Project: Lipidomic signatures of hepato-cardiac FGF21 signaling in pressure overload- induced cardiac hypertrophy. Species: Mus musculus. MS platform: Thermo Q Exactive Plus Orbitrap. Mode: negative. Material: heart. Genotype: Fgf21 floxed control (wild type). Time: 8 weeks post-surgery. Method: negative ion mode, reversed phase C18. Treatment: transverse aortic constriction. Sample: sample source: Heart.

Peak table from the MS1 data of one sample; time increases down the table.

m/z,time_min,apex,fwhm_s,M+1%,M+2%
187.097,13.90,5.7e4,36,-,-
888.671,13.91,1.9e5,13,59,-
1000.739,13.91,1.7e5,6,67,-
599.035,13.91,6.3e4,6,-,-
483.046,13.91,6.2e4,27,-,-
575.053,13.91,5.8e4,60,-,-
199.850,13.94,2.2e5,6,-,-
682.591,13.96,3.5e5,5,-,-
232.930,13.96,6.5e4,80,-,-
349.013,13.96,6.0e4,29,-,-
698.631,13.97,1.3e5,5,45,-
1026.754,13.97,1.2e5,4,-,-
938.687,13.97,9.9e4,6,-,-
784.623,13.97,9.5e4,4,-,-
253.010,13.97,6.0e4,16,-,-
1007.734,13.99,2.9e5,4,59,-
1076.770,13.99,2.1e5,4,56,-
826.635,13.99,1.7e5,4,35,-
235.931,13.99,8.4e4,58,-,-
1028.865,13.99,7.3e4,6,-,-
1033.749,13.99,6.9e4,4,-,-
621.039,13.99,6.8e4,7,-,-
435.028,13.99,6.7e4,41,-,-
389.006,13.99,6.5e4,56,-,-
573.037,13.99,6.5e4,9,-,-
391.003,13.99,6.4e4,31,-,-
303.007,13.99,6.3e4,52,-,-
1011.872,14.00,1.1e5,3,-,-
172.889,14.00,9.2e4,57,-,-
513.019,14.00,7.2e4,71,-,-
276.992,14.00,6.0e4,17,-,-
970.667,14.01,2.6e5,3,66,-
230.931,14.01,1.0e5,85,-,-
267.006,14.01,7.4e4,23,-,-
549.038,14.01,5.8e4,38,-,-
199.850,14.03,2.6e5,7,-,-
800.618,14.03,2.5e5,6,54,-
210.848,14.03,1.6e5,16,-,-
627.552,14.04,6.0e4,14,-,-
1052.771,14.06,2.2e5,6,65,-
862.712,14.07,1.9e5,5,32,-
682.592,14.08,2.4e5,4,-,-
1057.749,14.08,1.5e5,5,54,-
152.996,14.08,8.0e4,79,-,-
245.004,14.08,6.0e4,11,-,-
238.932,14.09,8.0e4,105,-,-
367.004,14.09,6.0e4,15,-,-
330.858,14.11,1.8e5,30,-,-
304.866,14.11,6.7e4,54,-,-
248.826,14.12,2.3e5,54,-,-
333.857,14.12,2.1e5,54,-,-
210.848,14.12,1.7e5,5,-,-
186.887,14.13,2.3e5,87,-,-
826.635,14.15,3.0e5,5,51,-
984.745,14.15,1.0e5,6,63,-
890.698,14.15,9.2e4,7,-,-
694.637,14.17,2.0e5,3,47,-
332.856,14.19,1.1e5,28,-,-
247.824,14.19,7.2e4,52,-,-
668.621,14.20,2.3e5,4,-,-
224.880,14.21,1.3e5,76,-,-
1028.863,14.21,1.2e5,7,60,-
1125.850,14.21,1.0e5,5,73,-
244.823,14.23,3.9e5,54,-,-
192.889,14.23,2.6e5,89,-,-
242.823,14.23,2.6e5,53,-,-
245.824,14.23,2.1e5,55,-,-
178.887,14.23,1.4e5,70,-,-
338.858,14.24,1.2e5,46,-,-
712.647,14.26,2.7e5,7,53,-
326.184,14.26,6.5e4,63,-,-
794.598,14.27,3.4e5,3,58,-
670.592,14.27,3.4e5,3,-,-
210.848,14.27,1.7e5,9,-,-
176.858,14.27,1.6e5,28,-,-
878.593,14.27,1.2e5,10,-,-
212.997,14.27,8.8e4,33,-,-
315.008,14.27,8.2e4,214,-,-
236.979,14.27,7.1e4,33,-,-
784.624,14.27,6.9e4,6,-,-
537.018,14.27,6.0e4,38,-,-
433.012,14.29,8.8e4,94,-,-
519.027,14.29,8.0e4,9,-,-
531.027,14.29,6.1e4,19,-,-
353.005,14.29,6.1e4,57,-,-
673.051,14.29,6.0e4,13,-,-
527.035,14.29,5.9e4,41,-,-
1310.122,14.30,1.7e5,5,64,-
218.877,14.30,1.6e5,54,-,-
258.901,14.30,1.6e5,41,-,-
152.910,14.30,1.0e5,8,-,-
625.050,14.30,8.9e4,12,-,-
212.910,14.30,8.5e4,77,-,-
201.847,14.30,8.2e4,5,-,-
245.004,14.30,8.2e4,9,-,-
200.850,14.30,8.0e4,43,-,-
515.052,14.30,7.1e4,27,-,-
421.012,14.30,6.7e4,17,-,-
295.001,14.30,6.6e4,94,-,-
335.034,14.30,5.9e4,12,-,-
192.855,14.33,4.0e5,5,-,-
199.850,14.33,3.9e5,24,-,-
170.832,14.33,3.8e5,5,-,-
173.881,14.33,3.0e5,6,18,-
161.912,14.33,3.0e5,7,-,-
195.854,14.33,2.8e5,6,-,-
637.590,14.33,2.7e5,5,46,-
201.858,14.33,2.4e5,44,-,-
168.835,14.33,2.2e5,5,-,-
1011.873,14.33,2.1e5,12,77,-
746.616,14.33,2.1e5,4,-,-
163.839,14.33,2.1e5,4,-,-
153.867,14.33,2.0e5,5,-,-
172.829,14.33,1.7e5,5,-,-
581.527,14.33,1.7e5,5,-,-
165.836,14.33,1.7e5,4,-,-
218.875,14.33,1.7e5,7,-,-
249.892,14.33,1.6e5,29,-,-
279.172,14.33,1.5e5,6,-,-
473.283,14.33,1.5e5,7,-,-
155.864,14.33,1.4e5,7,-,-
730.620,14.33,1.3e5,6,-,-
713.621,14.33,1.3e5,5,-,-
247.899,14.33,1.2e5,7,-,-
253.119,14.33,1.2e5,7,-,-
219.832,14.33,1.2e5,7,-,-
197.906,14.33,1.0e5,13,-,-
224.871,14.33,1.0e5,8,-,-
199.848,14.33,9.9e4,7,-,-
193.926,14.33,9.4e4,8,-,-
222.874,14.33,9.2e4,6,-,-
220.872,14.33,9.1e4,8,-,-
447.028,14.33,8.7e4,10,-,-
236.842,14.33,7.8e4,10,-,-
396.147,14.33,7.7e4,6,-,-
1027.868,14.33,7.5e4,13,-,-
483.046,14.33,6.9e4,14,-,-
235.844,14.33,6.3e4,9,-,-
175.087,14.33,6.0e4,24,-,-
209.948,14.33,5.9e4,11,-,-
706.636,14.35,2.6e5,4,48,-
1054.786,14.35,2.1e5,5,76,-
1035.766,14.35,1.3e5,5,60,-
611.034,14.35,8.2e4,305,-,-
367.004,14.35,7.4e4,5,-,-
198.864,14.36,8.5e4,55,-,-
523.040,14.36,6.0e4,10,-,-
175.888,14.37,9.8e4,85,-,-
243.824,14.41,4.0e5,55,-,-
184.889,14.41,3.3e5,88,-,-
210.848,14.41,1.6e5,4,-,-
176.887,14.41,1.0e5,305,-,-
221.024,14.41,7.3e4,20,-,-
220.877,14.42,1.9e5,52,-,-
334.856,14.42,1.9e5,56,-,-
180.972,14.42,7.2e4,10,-,-
155.886,14.44,2.5e5,87,-,-
890.687,14.44,1.2e5,8,51,-
887.724,14.44,1.1e5,8,71,-
723.498,14.44,6.5e4,40,-,-
779.599,14.47,2.4e5,5,48,-
335.857,14.47,1.4e5,54,-,-
682.637,14.47,1.0e5,3,-,-
336.856,14.48,3.0e5,55,-,-
219.878,14.48,1.8e5,84,-,-
234.929,14.48,1.3e5,51,-,-
916.703,14.48,1.3e5,10,66,-
1004.771,14.48,9.0e4,5,94,-
245.004,14.48,6.8e4,30,-,-
240.825,14.49,3.2e5,56,-,-
176.858,14.49,1.4e5,12,-,-
177.888,14.49,7.5e4,67,-,-
233.930,14.50,1.2e5,21,-,-
160.888,14.50,5.8e4,9,-,-
212.997,14.53,7.2e4,4,-,-
303.007,14.53,6.2e4,23,-,-
159.978,14.53,5.8e4,28,-,-
828.650,14.54,2.8e5,4,46,-
236.930,14.54,1.9e5,22,-,-
235.000,14.54,7.7e4,52,-,-
1012.776,14.55,1.5e5,5,85,-
176.997,14.55,7.0e4,14,-,-
200.939,14.57,2.7e5,86,-,-
395.015,14.57,6.1e4,15,-,-
353.216,14.57,5.8e4,37,-,-
206.942,14.58,3.4e5,88,-,-
203.940,14.58,3.0e5,22,-,-
673.483,14.58,6.3e4,29,-,-
559.022,14.58,5.8e4,44,-,-
160.885,14.59,1.7e5,86,-,-
230.988,14.60,7.0e4,17,-,-
180.991,14.60,5.9e4,17,-,-
1493.951,14.61,1.8e5,6,97,46
176.858,14.62,2.2e5,7,-,-
601.031,14.62,5.8e4,44,-,-
279.006,14.63,7.0e4,72,-,-
509.025,14.63,6.4e4,16,-,-
469.030,14.64,8.8e4,11,-,-
661.032,14.64,6.8e4,38,-,-
771.480,14.66,7.9e4,4,104,-
399.027,14.66,6.0e4,25,-,-
1011.765,14.68,6.7e4,7,-,-
581.527,14.70,1.8e5,7,37,-
204.878,14.72,3.9e5,5,-,-
696.652,14.72,3.9e5,5,44,-
192.855,14.72,3.7e5,5,-,-
179.856,14.72,3.6e5,6,-,-
201.879,14.72,3.6e5,6,-,-
1056.802,14.72,3.6e5,5,67,-
794.623,14.72,3.5e5,5,60,-
180.855,14.72,3.3e5,7,-,-
219.875,14.72,3.2e5,5,-,-
197.851,14.72,3.0e5,5,-,-
205.877,14.72,3.0e5,14,-,-
195.854,14.72,2.9e5,5,-,-
211.849,14.72,2.8e5,11,-,-
214.851,14.72,2.8e5,10,-,-
208.848,14.72,2.6e5,8,-,-
170.832,14.72,2.5e5,5,-,-
168.835,14.72,2.4e5,5,-,-
163.839,14.72,2.4e5,5,-,-
209.880,14.72,2.4e5,6,-,-
197.807,14.72,2.4e5,6,-,-
203.877,14.72,2.1e5,7,-,-
206.878,14.72,2.1e5,7,-,-
249.892,14.72,2.1e5,5,-,-
173.881,14.72,2.1e5,5,-,-
165.836,14.72,2.0e5,5,-,-
199.850,14.72,2.0e5,5,-,-
184.858,14.72,2.0e5,7,-,-
195.810,14.72,2.0e5,7,-,-
211.846,14.72,1.8e5,6,-,-
153.867,14.72,1.7e5,5,-,-
178.855,14.72,1.6e5,12,-,-
218.875,14.72,1.5e5,4,-,-
172.829,14.72,1.4e5,5,-,-
199.804,14.72,1.2e5,5,-,-
410.163,14.72,1.1e5,4,-,-
239.868,14.72,1.1e5,12,-,-
233.869,14.72,9.8e4,5,-,-
234.820,14.72,8.8e4,5,-,-
155.864,14.72,8.8e4,5,-,-
237.867,14.72,8.8e4,4,-,-
396.147,14.72,8.5e4,6,-,-
236.869,14.72,8.3e4,7,-,-
205.098,14.72,6.2e4,19,-,-
197.906,14.72,6.1e4,4,-,-
637.590,14.72,5.8e4,5,-,-
176.858,14.75,4.0e5,9,-,-
214.846,14.75,2.5e5,8,-,-
212.845,14.75,1.9e5,6,-,-
181.856,14.75,1.9e5,7,-,-
609.558,14.75,1.7e5,8,43,-
213.846,14.75,1.2e5,6,-,-
216.848,14.75,9.9e4,9,-,-
1419.935,14.75,9.1e4,4,72,-
675.047,14.75,6.5e4,102,-,-
453.018,14.77,8.1e4,54,-,-
565.012,14.77,6.0e4,24,-,-
1469.951,14.80,1.9e5,6,66,-
303.008,14.80,5.9e4,19,-,-
708.652,14.81,3.8e5,4,52,-
293.180,14.81,1.5e5,53,-,-
445.032,14.81,6.7e4,66,-,-
230.988,14.81,6.6e4,9,-,-
445.012,14.81,5.9e4,17,-,-
621.038,14.81,5.7e4,35,-,-
301.012,14.82,6.6e4,51,-,-
389.006,14.82,6.4e4,52,-,-
746.615,14.83,2.1e5,14,-,-
371.015,14.83,8.6e4,24,-,-
481.013,14.83,8.1e4,13,-,-
397.227,14.83,6.5e4,33,-,-
523.024,14.83,6.4e4,4,-,-
701.585,14.83,5.8e4,5,-,-
367.004,14.84,7.3e4,80,-,-
1032.802,14.84,7.3e4,4,-,-
421.013,14.84,6.9e4,27,-,-
435.028,14.84,6.4e4,31,-,-
637.033,14.85,5.9e4,16,-,-
573.057,14.85,5.8e4,33,-,-
212.997,14.86,8.7e4,26,-,-
839.620,14.86,7.9e4,14,-,-
859.589,14.88,2.0e5,13,-,-
150.888,14.88,1.8e5,18,-,-
623.054,14.88,6.4e4,12,-,-
230.988,14.88,6.2e4,5,-,-
597.019,14.88,6.1e4,97,-,-
539.035,14.88,5.9e4,33,-,-
425.111,14.88,5.8e4,12,-,-
381.233,14.88,5.8e4,42,-,-
843.594,14.89,8.9e4,11,58,-
529.031,14.89,7.4e4,64,-,-
332.856,14.89,6.1e4,6,-,-
254.006,14.89,6.0e4,34,-,-
299.016,14.89,5.9e4,6,-,-
180.855,14.90,2.0e5,7,-,-
232.930,14.90,6.2e4,5,-,-
205.009,14.90,5.9e4,18,-,-
617.026,14.90,5.9e4,26,-,-
210.848,14.91,3.2e5,7,-,-
211.849,14.91,2.0e5,7,-,-
763.605,14.91,1.3e5,13,-,-
161.912,14.91,8.7e4,6,-,-
206.878,14.91,6.6e4,6,-,-
245.895,14.92,3.2e5,5,-,-
244.897,14.92,8.9e4,3,-,-
338.858,14.92,6.4e4,6,-,-
258.901,14.92,6.1e4,6,-,-
181.856,14.94,1.1e5,7,-,-
659.036,14.94,6.1e4,64,-,-
213.846,14.94,5.8e4,7,-,-
1395.934,14.95,8.5e4,5,76,-
176.997,14.95,6.8e4,11,-,-
301.012,14.95,6.0e4,11,-,-
509.024,14.97,5.8e4,12,-,-
709.647,14.98,1.0e5,8,-,-
299.149,14.98,6.5e4,106,-,-
725.642,15.00,2.6e5,10,48,15
473.283,15.00,2.1e5,10,33,-
701.584,15.00,8.0e4,8,-,-
582.530,15.00,6.0e4,8,-,-
729.616,15.01,3.5e5,9,60,-
481.333,15.01,6.0e4,11,-,-
1469.947,15.02,2.4e5,7,98,-
1027.867,15.02,1.0e5,8,-,-
431.016,15.02,6.6e4,33,-,-
722.668,15.05,1.4e5,3,51,-
399.010,15.06,7.5e4,37,-,-
645.058,15.06,6.0e4,24,-,-
363.030,15.06,5.9e4,25,-,-
192.989,15.07,1.1e5,246,-,-
495.029,15.07,8.9e4,60,-,-
513.019,15.07,7.6e4,12,-,-
303.008,15.07,6.5e4,26,-,-
230.988,15.07,6.4e4,8,-,-
655.061,15.07,6.1e4,40,-,-
527.035,15.08,8.3e4,85,-,-
736.990,15.08,7.1e4,4,-,-
176.858,15.09,1.4e5,3,-,-
349.014,15.09,9.1e4,39,-,-
463.023,15.09,9.0e4,45,-,-
748.487,15.10,7.3e4,4,84,-
212.997,15.10,7.3e4,9,-,-
317.006,15.10,7.1e4,6,-,-
591.048,15.10,6.4e4,101,-,-
285.001,15.10,6.2e4,8,-,-
736.488,15.11,1.0e5,5,-,-
214.993,15.11,9.9e4,15,-,-
289.012,15.11,7.0e4,6,-,-
621.038,15.11,6.3e4,82,-,-
507.028,15.11,6.1e4,43,-,-
627.029,15.11,5.8e4,53,-,-
509.044,15.12,6.9e4,26,-,-
176.858,15.13,2.0e5,6,-,-
515.015,15.13,8.1e4,128,-,-
419.033,15.13,7.9e4,50,-,-
581.044,15.13,7.5e4,40,-,-
449.024,15.13,6.4e4,3,-,-
1435.967,15.15,7.1e4,5,78,-
429.037,15.15,6.8e4,20,-,-
269.002,15.15,6.5e4,59,-,-
161.888,15.15,6.1e4,11,-,-
485.025,15.15,6.1e4,124,-,-
563.053,15.15,6.0e4,5,-,-
843.594,15.16,8.9e4,11,-,-
335.014,15.16,6.5e4,16,-,-
669.040,15.18,6.1e4,45,-,-
859.589,15.19,2.0e5,13,59,-
213.846,15.19,7.7e4,9,-,-
839.620,15.19,7.0e4,14,-,-
162.887,15.19,6.5e4,16,-,-
242.823,15.21,1.4e5,9,-,-
199.850,15.21,9.9e4,11,-,-
216.848,15.21,7.7e4,9,-,-
235.931,15.21,7.1e4,6,-,-
557.026,15.21,6.7e4,41,-,-
435.008,15.21,6.5e4,18,-,-
232.930,15.21,5.9e4,9,-,-
575.053,15.21,5.8e4,39,-,-
785.045,15.21,5.8e4,9,-,-
158.892,15.22,2.6e5,14,-,-
244.897,15.23,2.1e5,6,-,-
163.887,15.23,1.4e5,55,-,-
217.878,15.23,1.0e5,5,-,-
198.903,15.23,9.4e4,4,-,-
194.988,15.23,8.1e4,150,-,-
247.892,15.23,7.4e4,4,-,-
239.868,15.23,5.9e4,4,-,-
207.878,15.24,2.2e5,7,-,-
205.877,15.24,1.3e5,9,-,-
204.878,15.24,1.3e5,7,-,-
176.997,15.24,7.1e4,50,-,-
595.023,15.24,6.6e4,54,-,-
307.002,15.25,7.7e4,187,-,-
453.018,15.25,6.0e4,43,-,-
185.002,15.25,6.0e4,6,-,-
341.004,15.26,1.0e5,61,-,-
577.032,15.26,8.7e4,3,-,-
229.009,15.26,8.5e4,73,-,-
